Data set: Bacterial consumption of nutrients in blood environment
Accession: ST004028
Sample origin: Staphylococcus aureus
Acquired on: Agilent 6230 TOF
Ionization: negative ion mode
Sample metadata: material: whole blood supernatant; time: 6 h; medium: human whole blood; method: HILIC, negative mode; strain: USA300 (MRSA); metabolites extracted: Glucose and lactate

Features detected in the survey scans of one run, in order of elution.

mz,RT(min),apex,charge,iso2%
252.883,0.90,1.5e4,-,-
423.080,0.90,1.2e4,-,-
267.848,0.90,7.5e3,-,-
444.071,0.90,6.7e3,-,-
539.255,0.92,2.5e4,-,-
141.915,0.92,2.3e4,-,-
143.911,0.92,2.0e4,-,-
92.927,0.92,1.9e4,-,-
1021.619,0.92,1.1e4,-,-
116.955,0.94,9.2e3,-,-
925.291,0.94,8.2e3,-,-
204.987,0.95,3.0e4,-,-
783.504,0.95,2.9e4,-,-
727.441,0.95,1.9e4,-,-
669.381,0.97,2.8e4,-,-
697.393,0.97,2.6e4,-,-
513.366,0.97,2.6e4,-,-
699.402,0.97,2.3e4,-,-
211.801,0.97,2.0e4,-,-
695.391,0.97,1.9e4,-,-
170.942,0.97,1.6e4,-,-
547.425,0.99,3.3e4,-,-
615.450,0.99,3.3e4,1,-
447.191,0.99,3.3e4,-,-
198.961,0.99,3.2e4,-,-
581.314,0.99,3.2e4,1,-
133.951,0.99,3.0e4,-,-
391.280,0.99,3.0e4,-,-
579.491,0.99,3.0e4,-,-
551.458,0.99,3.0e4,-,-
194.933,0.99,2.9e4,-,-
563.421,0.99,2.9e4,-,-
545.408,0.99,2.9e4,-,-
691.408,0.99,2.7e4,-,-
429.267,0.99,2.7e4,-,-
523.426,0.99,2.7e4,-,-
627.426,0.99,2.7e4,-,-
585.417,0.99,2.7e4,-,-
613.331,0.99,2.6e4,-,-
689.397,0.99,2.6e4,1,-
587.431,0.99,2.5e4,-,-
561.407,0.99,2.4e4,-,-
208.786,0.99,2.3e4,-,-
425.347,0.99,2.3e4,-,-
425.238,0.99,2.2e4,-,-
612.442,0.99,2.1e4,-,-
469.191,0.99,2.1e4,-,-
526.332,0.99,2.1e4,-,-
236.888,0.99,1.9e4,-,-
534.276,0.99,1.9e4,-,-
566.437,0.99,1.8e4,-,-
257.731,0.99,1.8e4,-,-
498.313,0.99,1.7e4,-,-
614.422,0.99,1.7e4,-,-
259.729,0.99,1.6e4,-,-
213.786,0.99,1.4e4,-,-
667.387,0.99,1.4e4,-,-
559.460,1.00,3.3e4,-,-
523.303,1.00,3.3e4,-,-
204.789,1.00,3.2e4,-,-
425.159,1.00,3.0e4,-,-
487.207,1.00,2.6e4,-,-
241.910,1.00,2.4e4,-,-
257.941,1.00,2.4e4,-,-
403.246,1.00,2.1e4,-,-
240.881,1.00,2.0e4,-,-
248.040,1.00,1.8e4,-,-
283.923,1.00,1.7e4,-,-
116.893,1.00,1.6e4,-,-
182.822,1.00,1.6e4,-,-
303.679,1.00,1.3e4,-,-
253.141,1.02,3.3e4,-,-
250.737,1.02,2.4e4,-,-
243.909,1.02,2.2e4,-,-
176.040,1.02,1.9e4,-,-
235.988,1.02,1.4e4,-,-
457.316,1.05,3.2e4,-,-
423.326,1.05,3.0e4,-,-
587.426,1.05,2.5e4,-,-
351.055,1.05,2.4e4,-,-
282.972,1.05,2.1e4,-,-
571.431,1.05,2.0e4,-,-
433.320,1.05,2.0e4,-,-
270.736,1.05,1.7e4,-,-
399.221,1.07,3.2e4,-,-
393.141,1.07,2.8e4,-,-
632.446,1.07,2.8e4,-,-
171.022,1.07,2.3e4,-,-
349.069,1.07,2.2e4,-,-
508.229,1.07,2.2e4,-,-
189.071,1.07,2.2e4,-,-
335.117,1.07,2.1e4,-,-
353.219,1.07,2.0e4,-,-
349.204,1.07,1.9e4,-,-
421.157,1.07,1.8e4,-,-
278.139,1.07,1.8e4,-,-
218.037,1.09,2.4e4,-,-
353.051,1.09,2.2e4,-,-
264.740,1.09,1.9e4,-,-
182.989,1.10,1.6e4,-,-
182.048,1.12,2.6e4,-,-
266.075,1.12,2.5e4,-,-
99.007,1.14,3.0e4,-,-
151.039,1.14,2.2e4,-,-
433.232,1.15,3.2e4,-,-
284.963,1.15,2.6e4,-,-
286.961,1.15,2.6e4,-,-
379.039,1.15,2.5e4,-,-
319.061,1.15,2.0e4,-,-
359.063,1.15,1.9e4,-,-
265.137,1.15,1.2e4,-,-
159.023,1.15,1.1e4,-,-
459.208,1.17,1.9e4,-,-
170.946,1.17,1.8e4,-,-
158.079,1.17,1.7e4,-,-
432.983,1.17,1.6e4,-,-
256.043,1.17,1.3e4,-,-
180.991,1.19,3.3e4,-,-
194.051,1.19,2.8e4,-,-
248.063,1.19,2.1e4,-,-
264.947,1.19,1.5e4,-,-
272.951,1.19,1.4e4,-,-
142.045,1.19,1.3e4,-,-
250.977,1.19,1.2e4,-,-
430.987,1.19,1.2e4,-,-
359.138,1.19,1.1e4,-,-
71.013,1.19,1.1e4,-,-
378.918,1.19,8.8e3,-,-
159.060,1.19,7.6e3,-,-
221.031,1.20,3.2e4,-,-
424.160,1.20,2.5e4,-,-
333.124,1.20,2.0e4,-,-
251.861,1.20,1.7e4,-,-
122.984,1.20,1.7e4,-,-
279.857,1.20,1.3e4,-,-
262.057,1.20,1.2e4,-,-
385.215,1.20,1.1e4,-,-
213.887,1.20,1.1e4,-,-
158.042,1.20,1.0e4,-,-
80.214,1.20,8.9e3,-,-
449.002,1.20,6.4e3,-,-
265.061,1.22,2.9e4,-,-
225.057,1.22,2.8e4,-,-
180.024,1.22,2.3e4,-,-
249.864,1.22,1.9e4,-,-
144.025,1.22,1.7e4,-,-
130.955,1.22,1.5e4,-,-
257.817,1.22,1.4e4,-,-
457.222,1.22,1.3e4,-,-
99.040,1.22,1.3e4,-,-
259.813,1.22,1.2e4,-,-
306.084,1.22,8.0e3,-,-
308.098,1.22,7.5e3,-,-
444.170,1.22,7.3e3,-,-
215.885,1.22,6.5e3,-,-
256.955,1.24,3.2e4,-,-
237.070,1.24,1.8e4,-,-
57.034,1.24,1.2e4,-,-
413.980,1.24,1.1e4,-,-
292.062,1.24,7.3e3,-,-
619.036,1.25,2.7e4,-,-
138.970,1.25,1.9e4,-,-
120.037,1.25,1.8e4,-,-
427.016,1.25,1.8e4,-,-
115.919,1.25,1.4e4,-,-
517.211,1.25,1.0e4,-,-
630.141,1.27,3.1e4,-,-
172.094,1.27,2.1e4,-,-
296.989,1.27,2.1e4,-,-
257.939,1.27,1.4e4,-,-
345.963,1.27,1.2e4,-,-
72.991,1.27,1.0e4,-,-
461.183,1.27,7.8e3,-,-
243.970,1.29,3.1e4,-,-
646.258,1.29,2.8e4,1,-
672.239,1.29,1.1e4,-,-
624.334,1.29,1.1e4,-,-
438.117,1.29,1.0e4,-,-
158.037,1.29,6.6e3,-,-
218.066,1.30,3.3e4,-,-
424.159,1.30,2.6e4,-,-
75.008,1.30,2.4e4,-,-
325.063,1.30,2.3e4,-,-
301.078,1.30,2.0e4,-,-
225.888,1.30,2.0e4,-,-
172.029,1.30,1.8e4,-,-
227.886,1.30,1.4e4,-,-
267.073,1.30,1.1e4,-,-
381.101,1.30,8.8e3,-,-
367.059,1.32,2.9e4,-,-
152.014,1.32,2.2e4,-,-
369.072,1.32,2.1e4,-,-
362.068,1.32,2.1e4,-,-
214.013,1.32,1.9e4,-,-
347.049,1.32,1.4e4,-,-
399.078,1.32,1.4e4,-,-
332.055,1.32,1.3e4,-,-
479.152,1.32,1.2e4,-,-
274.062,1.32,1.1e4,-,-
733.285,1.32,6.5e3,-,-
321.062,1.34,2.5e4,-,-
342.048,1.34,1.9e4,-,-
451.136,1.34,1.7e4,-,-
251.062,1.34,1.3e4,-,-
464.299,1.34,1.2e4,-,-
434.142,1.34,1.1e4,-,-
585.354,1.34,1.0e4,-,-
314.088,1.34,9.3e3,-,-
250.046,1.34,8.1e3,-,-
132.029,1.35,2.8e4,-,-
404.145,1.35,2.5e4,-,-
408.133,1.35,2.2e4,-,-
116.033,1.35,2.2e4,-,-
237.998,1.35,2.1e4,-,-
242.115,1.35,2.0e4,-,-
262.083,1.35,1.8e4,-,-
582.311,1.35,1.7e4,-,-
475.212,1.35,1.6e4,-,-
207.959,1.35,1.6e4,-,-
420.137,1.35,1.5e4,-,-
461.207,1.35,1.3e4,-,-
209.959,1.35,1.3e4,-,-
521.191,1.35,1.0e4,-,-
467.150,1.35,9.8e3,-,-
338.094,1.35,9.4e3,-,-
516.219,1.35,8.0e3,-,-
515.217,1.35,7.8e3,-,-
341.191,1.35,6.7e3,-,-
268.069,1.35,6.2e3,-,-
288.876,1.37,3.1e4,-,-
276.100,1.37,3.1e4,-,-
290.872,1.37,2.9e4,-,-
112.038,1.37,2.8e4,-,-
220.790,1.37,2.7e4,-,-
394.120,1.37,2.3e4,-,-
196.809,1.37,2.0e4,-,-
405.147,1.37,1.9e4,-,-
487.196,1.37,1.8e4,-,-
406.138,1.37,1.6e4,-,-
427.178,1.37,1.6e4,-,-
588.366,1.37,1.4e4,-,-
182.835,1.37,1.4e4,-,-
465.162,1.37,1.4e4,-,-
201.966,1.37,1.3e4,-,-
224.047,1.37,1.0e4,-,-
292.871,1.37,1.0e4,-,-
1021.625,1.37,8.5e3,-,-
398.135,1.37,7.8e3,-,-
226.787,1.37,7.7e3,-,-
302.126,1.37,7.6e3,-,-
252.061,1.37,7.4e3,-,-
194.039,1.37,7.1e3,-,-
437.136,1.37,7.1e3,-,-
290.095,1.39,3.4e4,-,-
72.942,1.39,3.3e4,-,-
207.811,1.39,3.2e4,-,-
138.859,1.39,3.1e4,-,-
198.806,1.39,2.9e4,-,-
285.073,1.39,2.5e4,-,-
372.115,1.39,2.4e4,-,-
197.027,1.39,2.2e4,-,-
175.837,1.39,2.0e4,-,-
256.071,1.39,1.8e4,-,-
393.136,1.39,1.5e4,-,-
554.288,1.39,1.4e4,-,-
255.075,1.39,1.3e4,-,-
203.798,1.39,1.2e4,-,-
110.898,1.39,1.1e4,-,-
151.872,1.39,8.5e3,-,-
212.924,1.39,6.3e3,-,-
259.021,1.40,2.6e4,-,-
447.200,1.40,2.5e4,-,-
211.804,1.40,2.0e4,-,-
382.116,1.40,1.9e4,-,-
164.834,1.40,1.8e4,-,-
157.861,1.40,1.8e4,-,-
433.177,1.40,1.7e4,-,-
959.979,1.40,1.6e4,-,-
229.108,1.40,1.5e4,-,-
108.900,1.40,1.4e4,-,-
540.272,1.40,1.3e4,-,-
426.153,1.40,1.1e4,-,-
449.183,1.40,1.1e4,-,-
440.158,1.40,9.5e3,-,-
96.921,1.40,9.0e3,-,-
488.193,1.40,8.1e3,-,-
407.162,1.42,2.4e4,-,-
498.296,1.42,1.6e4,-,-
158.990,1.42,1.4e4,-,-
571.495,1.42,1.2e4,-,-
735.453,1.42,7.7e3,-,-
333.068,1.44,3.2e4,-,-
362.067,1.44,1.7e4,-,-
386.121,1.44,1.4e4,-,-
329.099,1.44,1.1e4,-,-
431.124,1.44,8.3e3,-,-
138.017,1.44,6.2e3,-,-
343.065,1.47,3.1e4,-,-
216.779,1.47,1.5e4,-,-
378.923,1.47,1.1e4,-,-
111.010,1.50,2.5e4,-,-
370.080,1.50,2.3e4,-,-
455.010,1.50,2.1e4,-,-
487.207,1.50,2.0e4,-,-
188.008,1.50,1.9e4,-,-
552.987,1.50,1.8e4,-,-
369.077,1.50,1.8e4,-,-
377.149,1.50,1.7e4,-,-
494.117,1.50,1.6e4,-,-
346.078,1.50,1.4e4,-,-
138.885,1.50,1.3e4,-,-
302.027,1.50,1.3e4,-,-
318.047,1.50,1.1e4,-,-
473.183,1.50,1.1e4,-,-
1053.874,1.52,2.3e4,-,-
286.981,1.52,2.2e4,-,-
188.995,1.52,2.1e4,-,-
503.212,1.52,1.9e4,-,-
650.963,1.52,1.8e4,-,-
413.080,1.52,1.7e4,-,-
382.095,1.52,1.6e4,-,-
652.361,1.52,1.6e4,-,-
295.043,1.52,1.5e4,-,-
262.059,1.52,1.2e4,-,-
269.128,1.52,1.2e4,-,-
304.000,1.52,1.0e4,-,-
320.071,1.52,1.0e4,-,-
770.928,1.52,7.9e3,-,-
224.022,1.54,3.2e4,-,-
521.212,1.54,3.2e4,-,-
468.140,1.54,3.0e4,-,-
237.984,1.54,3.0e4,-,-
567.305,1.54,2.7e4,-,-
498.287,1.54,2.7e4,-,-
241.002,1.54,2.4e4,-,-
213.005,1.54,2.4e4,-,-
533.210,1.54,2.3e4,1,-
475.220,1.54,1.8e4,-,-
255.066,1.54,1.6e4,-,-
454.218,1.54,1.6e4,-,-
345.976,1.54,1.5e4,-,-
682.337,1.54,1.4e4,-,-
272.020,1.54,1.4e4,-,-
602.893,1.54,1.3e4,-,-
458.219,1.54,1.2e4,-,-
522.202,1.54,1.1e4,-,-
284.043,1.54,1.0e4,-,-
122.975,1.54,9.1e3,-,-
239.052,1.54,8.4e3,-,-
820.826,1.54,7.9e3,-,-
232.831,1.55,3.0e4,-,-
363.116,1.55,2.9e4,-,-
230.834,1.55,2.7e4,-,-
700.868,1.55,2.7e4,-,-
461.216,1.55,2.6e4,-,-
597.181,1.55,2.5e4,-,-
110.975,1.55,2.5e4,-,-
234.830,1.55,2.5e4,-,-
197.010,1.55,2.5e4,-,-
596.884,1.55,2.4e4,-,-
357.052,1.55,2.3e4,-,-
798.845,1.55,2.1e4,-,-
296.985,1.55,2.0e4,-,-
525.163,1.55,1.8e4,-,-
268.991,1.55,1.6e4,-,-
694.862,1.55,1.5e4,-,-
472.234,1.55,1.4e4,-,-
433.184,1.55,1.4e4,-,-
158.986,1.55,1.4e4,-,-
596.276,1.55,1.3e4,-,-
434.864,1.55,1.2e4,-,-
236.828,1.55,1.1e4,-,-
79.957,1.55,1.0e4,-,-
814.822,1.55,9.0e3,-,-
716.843,1.55,8.4e3,-,-
341.197,1.55,7.1e3,-,-
154.926,1.57,2.7e4,-,-
233.948,1.57,2.5e4,-,-
407.131,1.57,1.5e4,-,-
154.961,1.57,1.4e4,-,-
486.100,1.57,1.3e4,-,-
536.217,1.57,1.3e4,-,-
330.809,1.57,1.1e4,-,-
548.813,1.57,1.0e4,-,-
330.874,1.57,9.7e3,-,-
233.833,1.57,9.1e3,-,-
1018.981,1.57,7.5e3,-,-
417.064,1.57,6.7e3,-,-
314.905,1.59,3.2e4,-,-
532.839,1.59,2.5e4,-,-
728.793,1.59,2.2e4,-,-
646.791,1.59,1.9e4,-,-
428.856,1.59,1.9e4,-,-
750.775,1.59,1.6e4,-,-
364.125,1.59,1.6e4,-,-
158.950,1.59,1.5e4,-,-
216.927,1.59,1.1e4,-,-
848.754,1.59,1.1e4,-,-
652.799,1.59,1.1e4,-,-
156.923,1.59,1.0e4,-,-
